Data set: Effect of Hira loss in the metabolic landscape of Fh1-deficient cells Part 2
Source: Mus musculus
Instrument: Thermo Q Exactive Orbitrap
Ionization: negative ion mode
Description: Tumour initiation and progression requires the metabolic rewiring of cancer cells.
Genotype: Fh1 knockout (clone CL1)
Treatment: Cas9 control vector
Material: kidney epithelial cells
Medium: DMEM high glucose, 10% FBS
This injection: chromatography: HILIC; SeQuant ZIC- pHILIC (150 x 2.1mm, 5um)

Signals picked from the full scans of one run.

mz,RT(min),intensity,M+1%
170.028,13.26,8.1e4,-
178.884,13.28,3.0e5,-
284.911,13.28,2.9e5,15
282.963,13.30,1.0e6,4
370.979,13.30,4.6e5,-
289.068,13.30,2.3e5,-
551.937,13.30,1.2e5,-
120.013,13.30,1.1e5,-
387.046,13.30,9.0e4,-
334.001,13.32,5.4e5,-
355.983,13.32,2.8e5,-
422.017,13.32,2.8e5,-
333.991,13.32,2.0e5,-
431.978,13.32,2.0e5,-
453.960,13.32,1.9e5,-
148.991,13.32,1.5e5,-
258.005,13.32,1.2e5,-
192.034,13.32,8.9e4,-
218.013,13.34,4.0e5,-
209.030,13.34,8.4e4,-
709.123,13.36,6.9e5,22
633.128,13.36,1.7e5,-
306.067,13.36,1.5e5,-
186.990,13.36,9.6e4,-
138.971,13.38,7.8e5,-
88.988,13.38,7.4e5,-
371.538,13.38,2.2e5,30
807.100,13.38,1.7e5,28
731.105,13.38,1.5e5,33
829.082,13.38,1.2e5,-
94.981,13.40,1.0e6,-
73.029,13.40,8.0e5,-
588.075,13.40,6.7e5,19
744.085,13.40,2.2e5,38
275.089,13.40,1.7e5,-
186.965,13.40,1.0e5,-
554.124,13.45,3.2e5,25
353.005,13.45,2.7e5,-
336.888,13.45,1.1e5,-
352.968,13.47,6.8e5,-
264.951,13.47,4.7e5,-
362.929,13.47,9.1e4,-
338.979,13.49,1.1e5,-
261.073,13.51,1.1e6,11
266.900,13.51,1.0e6,-
148.964,13.51,2.1e5,-
244.952,13.51,1.1e5,-
158.082,13.51,1.0e5,-
246.941,13.51,8.8e4,-
178.922,13.51,8.2e4,-
359.041,13.53,1.1e5,-
267.900,13.53,1.1e5,-
246.932,13.53,1.1e5,-
345.025,13.53,9.5e4,-
247.057,13.55,4.1e5,-
145.062,13.55,4.0e5,-
308.048,13.55,2.6e5,-
146.046,13.55,2.1e5,-
114.056,13.55,1.2e5,-
98.025,13.57,8.1e5,-
85.030,13.57,5.3e5,-
97.959,13.57,4.2e5,-
195.927,13.57,3.8e5,-
176.917,13.57,3.2e5,-
314.877,13.57,2.4e5,-
314.886,13.57,2.3e5,-
336.859,13.57,2.3e5,-
118.942,13.57,2.0e5,-
218.905,13.57,1.7e5,-
406.015,13.57,1.6e5,-
276.842,13.57,1.1e5,-
232.883,13.57,9.3e4,-
129.019,13.59,7.2e5,6
174.937,13.59,2.2e5,-
625.938,13.59,1.3e5,-
292.905,13.59,1.1e5,-
336.868,13.59,1.0e5,-
412.862,13.59,8.6e4,-
216.919,13.61,4.7e5,-
314.896,13.61,4.2e5,-
103.999,13.61,3.4e5,-
404.043,13.61,1.2e5,-
239.129,13.61,8.7e4,-
196.885,13.63,3.7e5,-
254.904,13.63,2.0e5,-
412.871,13.63,1.4e5,-
336.878,13.63,9.6e4,-
292.914,13.68,2.2e5,-
390.901,13.70,1.4e5,-
219.186,13.70,1.1e5,-
625.949,13.70,9.3e4,-
293.045,13.72,5.7e5,-
244.997,13.72,1.9e5,-
97.041,13.72,8.6e4,-
504.929,13.74,3.9e5,-
859.291,13.74,1.3e5,42
372.985,13.74,9.1e4,-
512.822,13.74,8.2e4,-
251.962,13.76,2.0e5,-
290.968,13.76,1.6e5,-
700.895,13.76,1.6e5,-
354.062,13.76,1.2e5,-
442.017,13.78,8.6e5,12
154.966,13.78,5.3e5,-
92.022,13.78,2.5e5,-
284.911,13.78,1.7e5,-
539.995,13.78,9.2e4,-
506.929,13.78,8.8e4,-
602.923,13.80,3.9e5,-
85.030,13.80,3.9e5,-
402.995,13.80,2.5e5,-
275.018,13.80,1.8e5,-
504.946,13.80,8.9e4,-
158.925,13.80,8.9e4,-
580.939,13.82,3.4e5,-
604.071,13.82,3.0e5,21
859.792,13.82,1.0e5,-
197.895,13.85,2.4e5,-
288.987,13.85,8.9e4,-
334.880,13.87,1.6e5,-
510.861,13.87,1.3e5,-
252.018,13.89,3.0e5,-
282.962,13.89,1.6e5,-
406.035,13.89,1.1e5,-
505.933,13.89,1.1e5,-
154.087,13.91,1.1e5,-
630.819,13.91,8.5e4,-
412.883,13.93,4.5e5,-
532.844,13.93,1.3e5,-
404.055,13.93,1.1e5,-
176.936,13.95,1.0e6,-
135.082,13.95,1.1e5,-
292.924,13.97,9.3e5,-
146.025,13.97,2.3e5,-
314.906,13.99,5.7e5,-
198.918,13.99,1.5e5,-
504.012,14.01,1.0e5,-
73.030,14.04,7.7e5,-
84.009,14.06,7.2e5,-
78.959,14.06,5.8e5,-
230.530,14.06,5.0e5,14
370.021,14.06,1.5e5,-
98.025,14.08,7.9e5,-
462.067,14.08,6.4e5,14
560.044,14.08,1.2e5,-
251.470,14.08,9.8e4,-
481.978,14.10,1.1e6,11
111.009,14.12,5.7e5,-
618.042,14.12,1.1e5,-
210.540,14.14,5.7e5,16
520.066,14.14,5.5e5,20
122.033,14.14,1.2e5,-
579.955,14.14,1.2e5,-
191.011,14.14,9.3e4,-
564.030,14.14,9.0e4,-
444.070,14.16,4.1e5,16
542.048,14.16,4.0e5,17
153.067,14.16,2.4e5,-
640.025,14.16,2.4e5,-
738.001,14.16,1.1e5,-
152.535,14.16,9.8e4,-
662.007,14.16,8.9e4,-
111.009,14.18,5.5e5,7
87.009,14.18,5.0e5,-
78.959,14.22,5.9e5,-
85.030,14.22,4.5e5,-
96.009,14.27,3.4e5,-
254.913,14.27,3.1e5,-
204.034,14.33,1.3e5,-
85.030,14.35,4.7e5,-
147.030,14.37,3.8e5,-
248.024,14.37,2.7e5,-
601.010,14.39,3.6e5,19
698.988,14.39,3.2e5,21
796.964,14.39,1.8e5,-
720.969,14.39,1.0e5,-
622.993,14.39,1.0e5,-
73.030,14.41,8.3e5,-
289.010,14.41,1.2e5,-
96.960,14.43,9.4e5,-
112.052,14.43,3.5e5,-
98.967,14.46,3.2e5,-
237.008,14.48,1.1e6,8
88.040,14.48,2.7e5,-
75.009,14.48,2.7e5,-
556.926,14.50,8.6e4,-
436.966,14.50,8.5e4,-
78.959,14.52,4.6e5,-
87.009,14.52,4.4e5,-
101.024,14.52,4.3e5,-
458.949,14.52,1.3e5,-
84.009,14.54,6.6e5,-
136.040,14.54,8.3e4,-
438.083,14.56,4.3e5,14
219.167,14.65,9.2e4,-
73.030,14.67,8.0e5,-
98.025,14.67,7.6e5,-
84.009,14.67,6.3e5,-
339.992,14.67,1.4e5,-
453.067,14.69,8.3e5,15
226.030,14.69,5.3e5,16
551.044,14.69,2.9e5,-
543.951,14.71,1.6e5,-
475.049,14.71,1.1e5,-
87.009,14.73,4.9e5,-
85.030,14.73,4.7e5,-
521.984,14.75,9.1e5,12
360.971,14.77,1.3e5,-
73.030,14.79,7.3e5,-
116.929,14.84,7.3e5,-
134.895,14.84,9.7e4,-
96.960,14.86,5.5e5,-
84.009,14.88,6.2e5,6
87.009,14.90,4.4e5,-
78.959,14.90,4.1e5,-
116.929,14.92,8.2e5,-
85.030,14.92,4.2e5,-
274.873,14.92,2.0e5,-
219.186,14.92,1.1e5,-
98.025,14.94,7.5e5,-
238.911,14.94,1.4e5,-
260.892,14.98,1.2e5,-
224.916,15.01,1.1e5,-
136.950,15.01,1.0e5,-
225.008,15.01,8.1e4,-
220.900,15.03,1.4e5,-
112.937,15.03,1.2e5,-
358.870,15.03,8.5e4,-
234.992,15.05,7.0e5,9
102.986,15.05,2.3e5,-
209.009,15.05,1.1e5,-
116.929,15.07,9.1e5,-
111.009,15.07,3.9e5,-
75.009,15.07,2.8e5,-
176.942,15.09,8.9e4,-
85.030,15.13,4.0e5,-
129.056,15.15,4.0e5,12
73.030,15.17,7.1e5,-
241.145,15.20,1.6e5,-
156.067,15.20,1.1e5,-
216.928,15.22,7.2e5,-
87.009,15.22,4.4e5,-
287.039,15.22,1.8e5,-
433.145,15.22,1.4e5,-
219.165,15.22,1.0e5,-
363.022,15.22,9.1e4,-
411.151,15.22,8.6e4,-
265.057,15.24,7.9e5,8
239.140,15.24,4.2e5,-
243.075,15.24,3.0e5,-
385.016,15.24,2.7e5,-
336.888,15.24,2.7e5,-
313.186,15.24,1.9e5,18
164.035,15.24,1.7e5,-
434.865,15.24,1.5e5,-
185.091,15.24,1.3e5,-
203.089,15.24,8.1e4,-
194.906,15.26,1.1e6,-
169.098,15.26,7.1e5,9
170.997,15.26,6.6e5,-
293.176,15.26,3.6e5,18
174.947,15.26,2.5e5,-
195.906,15.26,1.7e5,-
140.072,15.26,1.6e5,-
238.109,15.26,1.4e5,-
115.921,15.26,1.3e5,-
319.064,15.26,1.2e5,-
456.848,15.26,9.9e4,-
87.009,15.30,4.5e5,-
149.097,15.30,1.1e5,-
265.045,15.30,9.9e4,-
428.017,15.32,9.7e4,-
84.009,15.36,6.0e5,-
146.013,15.36,8.1e4,-
117.929,15.41,1.1e5,-
116.929,15.43,9.6e5,-
94.993,15.43,2.7e5,-
78.959,15.45,3.0e5,-
96.960,15.45,2.2e5,-
219.165,15.47,1.0e5,-
73.030,15.49,7.7e5,-
260.893,15.49,9.5e4,-
85.030,15.51,4.4e5,-
238.911,15.51,9.9e4,-
112.937,15.53,1.0e6,-
114.933,15.53,8.4e4,-
196.976,15.56,1.3e5,-
184.061,15.56,1.0e5,-
413.023,15.60,1.2e5,-
391.041,15.62,2.1e5,-
543.171,15.62,1.6e5,-
131.083,15.64,1.1e6,5
94.981,15.64,9.7e5,-
445.193,15.64,2.5e5,15
384.193,15.64,1.5e5,-
178.060,15.64,1.1e5,-
489.158,15.64,9.0e4,-
98.025,15.66,7.5e5,-
271.082,15.66,6.1e5,7
293.064,15.66,5.5e5,-
347.217,15.66,2.7e5,14
467.176,15.66,1.7e5,-
315.046,15.66,1.7e5,-
565.154,15.66,1.3e5,-
619.306,15.66,1.2e5,-
219.166,15.66,1.0e5,-
521.328,15.66,9.0e4,-
251.094,15.66,8.3e4,-
96.009,15.68,3.4e5,-
369.198,15.68,3.1e5,11
174.102,15.68,1.7e5,-
235.079,15.68,1.4e5,-
156.078,15.68,1.2e5,-
195.086,15.70,5.4e5,-
285.135,15.70,3.5e5,17
94.981,15.72,9.5e5,-
87.009,15.72,4.4e5,-
369.058,15.72,1.4e5,-
84.009,15.77,6.1e5,6
172.958,15.77,8.1e4,-
117.019,15.85,8.0e5,-
73.030,15.85,7.5e5,-
84.009,15.85,6.3e5,-
98.025,15.87,7.4e5,-
96.960,15.91,1.7e5,-
196.895,15.98,2.4e5,-
116.929,16.00,8.6e5,-
87.009,16.02,4.4e5,-
78.959,16.04,2.5e5,-
220.900,16.04,1.3e5,-
136.950,16.04,1.2e5,-
98.025,16.06,7.1e5,-
96.960,16.10,1.8e5,-
152.927,16.10,9.7e4,-
84.009,16.13,6.4e5,-
116.929,16.19,8.2e5,-
336.888,16.19,1.4e5,-
219.187,16.19,1.1e5,-
96.960,16.25,1.5e5,-
238.911,16.25,1.4e5,-
107.050,16.27,1.2e5,-
73.030,16.32,6.4e5,-
136.962,16.32,1.1e5,-
87.009,16.34,4.4e5,-
122.025,16.34,1.3e5,-
116.929,16.36,8.3e5,-
98.025,16.36,7.6e5,-
286.013,16.36,1.3e5,-
106.041,16.36,1.1e5,-
156.949,16.38,9.7e4,-
89.025,16.40,1.2e6,-
73.030,16.40,7.2e5,-
78.959,16.44,2.1e5,-
98.025,16.47,7.1e5,-
116.929,16.51,7.2e5,-
85.030,16.51,4.0e5,-
96.009,16.57,3.4e5,-
96.960,16.57,1.4e5,-
176.942,16.64,1.2e5,-
78.959,16.70,2.0e5,-
167.058,16.72,1.2e5,-
87.009,16.74,4.2e5,-
75.009,16.74,2.7e5,-
73.030,16.79,7.0e5,-
89.025,16.85,1.1e6,-
80.965,16.85,2.7e5,-
192.920,16.85,8.8e4,-
90.971,16.87,2.5e5,-
75.009,16.96,2.7e5,-
98.025,17.04,7.4e5,-
75.009,17.06,2.5e5,-
156.943,17.06,1.1e5,-
73.030,17.08,6.7e5,-
116.929,17.08,6.5e5,-
142.917,17.08,1.5e5,-
124.040,17.08,1.1e5,-
87.009,17.11,4.4e5,-
84.009,17.15,5.7e5,-
91.040,17.15,2.9e5,-
78.959,17.17,1.6e5,-
112.052,17.19,3.2e5,-
116.929,17.21,6.0e5,-
96.009,17.21,3.6e5,-
140.919,17.23,1.3e5,-
98.025,17.26,7.2e5,-
80.917,17.28,1.9e5,-
129.056,17.30,3.6e5,-
73.030,17.34,6.9e5,-
129.092,17.41,1.1e6,-
94.993,17.41,5.4e5,-
78.959,17.43,1.7e5,-
158.944,17.45,3.0e5,-
98.967,17.45,2.8e5,-
89.025,17.47,1.1e6,-
206.047,17.51,1.2e5,-
74.994,17.51,9.2e4,-
260.892,17.53,1.6e5,-
143.916,17.55,2.3e5,-
120.046,17.55,1.2e5,-
99.926,17.55,1.0e5,-
